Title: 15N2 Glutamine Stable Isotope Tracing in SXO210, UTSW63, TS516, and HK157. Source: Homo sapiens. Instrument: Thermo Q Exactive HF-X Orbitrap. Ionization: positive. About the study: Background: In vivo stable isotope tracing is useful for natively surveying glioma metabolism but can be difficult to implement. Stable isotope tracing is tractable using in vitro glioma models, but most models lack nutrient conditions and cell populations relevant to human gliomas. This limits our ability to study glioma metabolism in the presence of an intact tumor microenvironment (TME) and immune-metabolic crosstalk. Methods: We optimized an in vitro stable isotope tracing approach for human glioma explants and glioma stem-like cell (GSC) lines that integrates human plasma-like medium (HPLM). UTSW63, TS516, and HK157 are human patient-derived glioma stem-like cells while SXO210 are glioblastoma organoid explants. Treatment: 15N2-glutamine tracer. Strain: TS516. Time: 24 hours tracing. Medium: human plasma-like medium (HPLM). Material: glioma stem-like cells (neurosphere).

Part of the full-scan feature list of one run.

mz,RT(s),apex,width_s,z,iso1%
121.101,113,1.2e5,5,-,-
138.127,113,9.9e4,8,-,-
93.070,113,7.7e4,18,-,-
110.096,113,7.6e4,9,-,-
402.347,113,7.4e4,16,-,-
303.190,113,5.9e4,11,-,-
422.325,113,4.0e4,8,-,-
172.116,113,3.7e4,12,-,-
304.277,113,3.6e4,17,-,-
227.174,114,1.9e5,14,-,-
464.312,114,1.4e5,43,-,-
86.060,114,1.3e5,16,-,-
783.569,114,1.3e5,18,-,-
97.076,114,1.2e5,32,-,-
227.163,114,1.1e5,11,-,-
283.281,114,1.1e5,36,-,-
214.090,114,1.0e5,87,-,-
306.263,114,9.5e4,23,-,-
416.336,114,9.3e4,26,-,-
128.107,114,8.0e4,23,-,-
245.174,114,6.9e4,8,-,-
298.200,114,6.1e4,9,-,-
214.035,114,5.9e4,11,-,-
82.052,114,5.2e4,7,-,-
190.159,114,4.7e4,7,-,-
194.997,114,4.0e4,11,-,-
116.107,114,3.7e4,8,-,-
94.065,114,3.4e4,13,-,-
480.306,115,2.4e5,33,-,-
304.288,115,1.9e5,7,-,-
342.263,115,1.8e5,21,-,-
304.313,115,1.2e5,28,-,-
125.107,115,8.6e4,38,-,-
131.118,115,6.5e4,15,-,-
439.300,115,6.4e4,10,-,-
142.122,115,6.2e4,25,-,-
304.270,115,6.1e4,34,-,-
809.586,115,6.0e4,5,-,-
454.291,116,1.4e5,20,-,-
244.226,116,8.2e4,20,-,-
